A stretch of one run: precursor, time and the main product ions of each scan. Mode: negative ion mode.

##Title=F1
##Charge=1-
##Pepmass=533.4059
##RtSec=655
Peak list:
473.3848;100,
474.3878;39,
475.3859;7,
126.9045;2,
219.0860;2,
457.3543;1

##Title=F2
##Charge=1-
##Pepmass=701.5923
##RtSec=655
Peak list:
641.5724;100,
642.5747;44,
643.5795;12,
312.2898;6,
456.2676;2,
255.2164;2,
227.2035;1

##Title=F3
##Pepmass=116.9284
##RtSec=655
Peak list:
116.9286;100,
100.9263;52

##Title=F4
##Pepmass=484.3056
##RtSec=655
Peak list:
312.2933;100

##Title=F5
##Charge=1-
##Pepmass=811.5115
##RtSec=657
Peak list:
811.5121;100,
126.9039;58,
116.9284;27,
281.2478;16

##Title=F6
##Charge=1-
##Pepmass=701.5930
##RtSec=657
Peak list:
641.5732;100,
642.5743;63,
643.5748;17,
312.2905;8,
641.5057;2,
654.6056;2,
236.1026;2,
313.2951;2,
699.4918;2

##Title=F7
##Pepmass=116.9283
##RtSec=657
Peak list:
116.9283;100,
100.9257;31

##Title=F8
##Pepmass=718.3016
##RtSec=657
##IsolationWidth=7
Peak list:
312.2910;100,
313.2950;21,
718.3140;12,
423.0273;9,
719.3160;4,
314.2966;4,
578.2681;2,
598.2741;2,
126.9049;1,
715.6012;1

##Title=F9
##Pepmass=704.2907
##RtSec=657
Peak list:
642.5763;100,
643.5742;60,
644.5767;14,
313.2896;13,
641.5716;13,
312.2935;8,
126.9047;5,
642.6127;5,
357.2425;4,
515.2685;4

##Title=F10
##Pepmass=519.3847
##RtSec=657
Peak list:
473.3837;100,
474.3891;46,
475.3885;7

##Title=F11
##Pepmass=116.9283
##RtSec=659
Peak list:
116.9287;100,
100.9263;33

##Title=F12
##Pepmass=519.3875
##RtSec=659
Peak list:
473.3839;100,
474.3883;40,
387.2725;10,
459.3124;9,
219.0854;8,
329.2915;6

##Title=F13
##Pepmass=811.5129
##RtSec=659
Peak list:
811.5163;100,
126.9053;84,
116.9271;46,
281.2513;26

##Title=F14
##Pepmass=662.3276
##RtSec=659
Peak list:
617.4843;100,
363.1854;56,
601.4512;50,
531.3713;38,
618.4843;23,
532.3723;19,
602.4497;17,
364.1850;15,
425.1294;11,
644.5760;10

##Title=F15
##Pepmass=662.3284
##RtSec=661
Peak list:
617.4817;100,
601.4545;42,
531.3708;30,
363.1855;30,
618.4863;28,
602.4576;11,
126.9038;9,
532.3787;7

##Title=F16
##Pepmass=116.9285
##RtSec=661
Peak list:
116.9289;100,
100.9259;40

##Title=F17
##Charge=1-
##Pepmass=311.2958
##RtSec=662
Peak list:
311.2953;100,
264.2686;4

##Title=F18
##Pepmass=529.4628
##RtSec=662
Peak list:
529.4609;100,
126.9052;12

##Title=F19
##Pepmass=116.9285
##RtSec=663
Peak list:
116.9285;100,
100.9265;49

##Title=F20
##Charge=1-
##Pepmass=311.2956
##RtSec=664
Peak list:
311.2952;100

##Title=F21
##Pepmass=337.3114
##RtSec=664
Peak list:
337.3117;100,
241.2182;9

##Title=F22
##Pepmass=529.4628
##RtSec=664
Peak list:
529.4631;100,
188.0503;7

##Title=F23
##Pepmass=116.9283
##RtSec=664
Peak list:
116.9285;100,
100.9261;41,
105.3081;3

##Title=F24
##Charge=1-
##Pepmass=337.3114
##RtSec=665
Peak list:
337.3120;100,
336.3276;17

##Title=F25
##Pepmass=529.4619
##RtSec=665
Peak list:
529.4612;100,
528.4412;8

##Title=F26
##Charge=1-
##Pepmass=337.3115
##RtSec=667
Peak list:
337.3124;100

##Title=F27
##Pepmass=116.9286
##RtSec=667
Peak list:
116.9287;100,
100.9249;32

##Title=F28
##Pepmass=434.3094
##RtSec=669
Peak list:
337.3110;100,
338.3148;32

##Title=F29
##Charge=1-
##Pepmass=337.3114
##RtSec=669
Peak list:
337.3120;100,
249.2909;6

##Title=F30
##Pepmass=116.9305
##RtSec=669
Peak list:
116.9286;100,
100.9257;38

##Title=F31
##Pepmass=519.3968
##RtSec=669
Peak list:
473.3846;100,
474.3879;43,
475.3874;9,
498.3893;9,
473.3517;7

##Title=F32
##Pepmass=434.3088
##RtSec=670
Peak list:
337.3094;100,
339.3260;50,
126.9004;47,
365.1692;41

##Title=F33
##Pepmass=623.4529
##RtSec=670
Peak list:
623.4471;100,
265.1832;76,
319.1910;70,
363.1798;59,
493.3150;55,
171.1397;46,
310.1715;45,
449.3253;45,
126.9054;44,
211.1698;44

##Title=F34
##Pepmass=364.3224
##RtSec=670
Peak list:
305.1966;100,
364.3232;41,
219.0883;21,
289.1653;19,
319.2967;18,
306.2020;13

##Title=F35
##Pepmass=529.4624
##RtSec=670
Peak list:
529.4638;100,
118.9250;6

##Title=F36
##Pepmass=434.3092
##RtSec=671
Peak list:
337.3085;100

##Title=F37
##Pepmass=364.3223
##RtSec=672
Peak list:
305.1984;100,
364.3253;52,
219.0861;48,
289.1658;18

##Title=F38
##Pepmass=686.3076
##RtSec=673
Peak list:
641.5731;100,
126.9046;32,
642.5768;30,
476.2820;19,
134.8954;18,
336.1232;16

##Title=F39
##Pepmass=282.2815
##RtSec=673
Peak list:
126.9061;100

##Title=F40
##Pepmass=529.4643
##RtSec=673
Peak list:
529.4633;100,
185.0612;8

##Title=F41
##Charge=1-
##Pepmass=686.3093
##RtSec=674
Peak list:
641.5703;100,
642.5759;34

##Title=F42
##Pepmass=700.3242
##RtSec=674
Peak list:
641.5723;100,
642.5764;31,
312.2899;23,
313.2980;7,
126.9040;6,
476.2766;6,
516.2918;4,
456.2726;4,
643.5668;3,
540.2638;3

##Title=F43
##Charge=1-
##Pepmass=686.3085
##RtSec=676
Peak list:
641.5732;100,
312.2923;38,
642.5739;32,
134.8931;21,
626.5727;17

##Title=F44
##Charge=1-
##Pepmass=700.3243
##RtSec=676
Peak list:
641.5728;100,
312.2921;41,
642.5754;31,
456.2715;8,
476.2804;7,
264.9905;7,
313.2910;7,
126.9056;6,
496.2776;6,
516.2857;5

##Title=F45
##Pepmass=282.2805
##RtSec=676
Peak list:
282.2769;100,
282.2497;91

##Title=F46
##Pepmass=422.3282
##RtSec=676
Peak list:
422.3268;100

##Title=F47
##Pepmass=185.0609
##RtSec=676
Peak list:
185.0614;100,
159.0456;86

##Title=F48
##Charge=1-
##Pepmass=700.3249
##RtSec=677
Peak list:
641.5727;100,
312.2897;70,
642.5752;42,
313.2957;14,
456.2701;12,
516.2889;9,
476.2756;8,
477.2729;7,
496.2836;6,
560.2804;5

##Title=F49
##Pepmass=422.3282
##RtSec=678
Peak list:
422.3260;100

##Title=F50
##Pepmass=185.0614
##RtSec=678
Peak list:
126.9055;100,
185.0629;95

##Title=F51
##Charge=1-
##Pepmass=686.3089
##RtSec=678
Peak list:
641.5748;100,
642.5735;53,
312.2857;46,
134.8937;31,
496.2822;22,
126.9057;19,
626.5717;18

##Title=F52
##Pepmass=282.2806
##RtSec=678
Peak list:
282.2811;100

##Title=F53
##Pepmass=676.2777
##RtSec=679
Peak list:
126.9069;100,
617.4802;93,
284.2857;90

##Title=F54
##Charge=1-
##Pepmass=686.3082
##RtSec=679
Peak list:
641.5712;100,
312.2863;32,
642.5816;32,
126.9050;27,
626.5759;21

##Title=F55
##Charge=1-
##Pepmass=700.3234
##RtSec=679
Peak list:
641.5718;100,
312.2905;76,
642.5784;25,
496.2822;14,
313.2976;12,
476.2729;9,
456.2644;8,
516.2947;7,
517.2849;6,
264.9922;4

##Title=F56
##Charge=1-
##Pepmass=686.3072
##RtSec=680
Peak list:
641.5704;100,
312.2898;81,
642.5745;43,
134.8958;40,
313.2962;33,
221.1482;28,
516.2852;27,
304.2228;26,
496.2823;25

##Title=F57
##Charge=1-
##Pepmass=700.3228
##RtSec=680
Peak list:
641.5729;100,
312.2914;63,
642.5760;28,
313.2927;15,
476.2758;14,
516.2930;10,
496.2842;9,
456.2641;7,
496.2605;6,
497.2901;6

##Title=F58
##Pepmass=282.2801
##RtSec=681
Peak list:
282.2779;100

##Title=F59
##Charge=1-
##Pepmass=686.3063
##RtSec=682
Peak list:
312.2920;100,
641.5685;67,
642.5587;29,
595.2881;19,
312.2789;17

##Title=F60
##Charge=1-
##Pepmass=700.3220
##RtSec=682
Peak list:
312.2905;100,
641.5739;92,
642.5728;36,
313.2955;22,
476.2758;12,
264.9954;11,
496.2838;9,
456.2705;9,
477.2823;8,
516.2859;7

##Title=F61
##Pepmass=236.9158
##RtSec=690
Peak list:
216.9107;100

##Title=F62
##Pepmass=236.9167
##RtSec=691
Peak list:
218.9085;100

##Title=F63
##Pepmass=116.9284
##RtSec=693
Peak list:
116.9283;100,
100.9260;66

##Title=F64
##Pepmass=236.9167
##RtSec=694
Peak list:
216.9113;100

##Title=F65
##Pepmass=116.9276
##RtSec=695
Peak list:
116.9293;100,
100.9250;42

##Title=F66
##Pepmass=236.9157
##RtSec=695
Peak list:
141.0694;100

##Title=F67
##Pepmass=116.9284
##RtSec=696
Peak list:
116.9288;100,
100.9260;60

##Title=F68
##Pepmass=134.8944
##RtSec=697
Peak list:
134.8946;100,
100.9254;15,
123.2318;13

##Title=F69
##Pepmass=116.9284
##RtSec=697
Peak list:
116.9280;100,
100.9264;88

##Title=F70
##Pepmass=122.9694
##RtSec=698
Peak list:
122.9695;100

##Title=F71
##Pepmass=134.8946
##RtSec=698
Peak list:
134.8941;100

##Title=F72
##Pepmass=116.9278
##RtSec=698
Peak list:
116.9288;100,
100.9254;54

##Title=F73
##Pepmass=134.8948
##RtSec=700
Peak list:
134.8949;100,
100.9243;16

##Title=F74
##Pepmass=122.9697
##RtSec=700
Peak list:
122.9684;100

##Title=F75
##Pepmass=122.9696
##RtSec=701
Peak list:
122.9706;100

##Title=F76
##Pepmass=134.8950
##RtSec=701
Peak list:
134.8946;100

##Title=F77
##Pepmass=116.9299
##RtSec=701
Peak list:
116.9280;100,
100.9256;38

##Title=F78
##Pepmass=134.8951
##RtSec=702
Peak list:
134.8950;100,
134.8863;16

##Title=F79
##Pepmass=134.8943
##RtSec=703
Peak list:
134.8949;100

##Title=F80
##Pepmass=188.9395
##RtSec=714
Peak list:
126.9047;100

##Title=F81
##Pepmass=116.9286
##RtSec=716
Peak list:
116.9277;100,
100.9257;32

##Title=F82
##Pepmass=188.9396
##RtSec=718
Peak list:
126.9045;100

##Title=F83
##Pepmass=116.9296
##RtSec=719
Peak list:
116.9282;100,
100.9261;31

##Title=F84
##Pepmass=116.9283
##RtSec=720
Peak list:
116.9285;100,
100.9267;38

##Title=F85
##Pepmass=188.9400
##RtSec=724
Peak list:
126.9051;100

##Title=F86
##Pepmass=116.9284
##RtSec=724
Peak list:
116.9281;100,
100.9259;47

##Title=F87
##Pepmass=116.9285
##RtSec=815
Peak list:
116.9284;100,
100.9254;25

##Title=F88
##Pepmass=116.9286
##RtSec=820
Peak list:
116.9295;100,
100.9259;66

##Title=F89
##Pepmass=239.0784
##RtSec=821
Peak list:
221.0678;100

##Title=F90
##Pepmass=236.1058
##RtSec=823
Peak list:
190.8529;100,
177.0950;82,
192.1172;80,
147.0075;67

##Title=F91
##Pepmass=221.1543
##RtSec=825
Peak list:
221.1576;100

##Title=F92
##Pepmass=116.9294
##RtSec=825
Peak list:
116.9289;100,
100.9250;31

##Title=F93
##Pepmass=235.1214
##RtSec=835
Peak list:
235.1232;100,
138.9094;83,
177.0890;71

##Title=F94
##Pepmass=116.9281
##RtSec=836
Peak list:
100.9255;100,
116.9281;94

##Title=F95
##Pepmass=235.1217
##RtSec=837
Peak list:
116.9279;100

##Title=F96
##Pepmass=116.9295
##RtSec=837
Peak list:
116.9283;100,
100.9264;53

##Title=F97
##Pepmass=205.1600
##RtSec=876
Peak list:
205.1603;100,
111.0438;7

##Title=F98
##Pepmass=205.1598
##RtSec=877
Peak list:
205.1601;100

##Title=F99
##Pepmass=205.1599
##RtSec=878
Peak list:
205.1597;100

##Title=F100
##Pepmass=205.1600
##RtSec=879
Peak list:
205.1603;100

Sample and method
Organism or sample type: Asparagopsis taxiformis
Instrument: Bruker timsTOF
Sampling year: 2021
Material: gametophyte thalli
Time: Fall
This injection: site: Rosh Hanikra; fractiontype: B'
Study: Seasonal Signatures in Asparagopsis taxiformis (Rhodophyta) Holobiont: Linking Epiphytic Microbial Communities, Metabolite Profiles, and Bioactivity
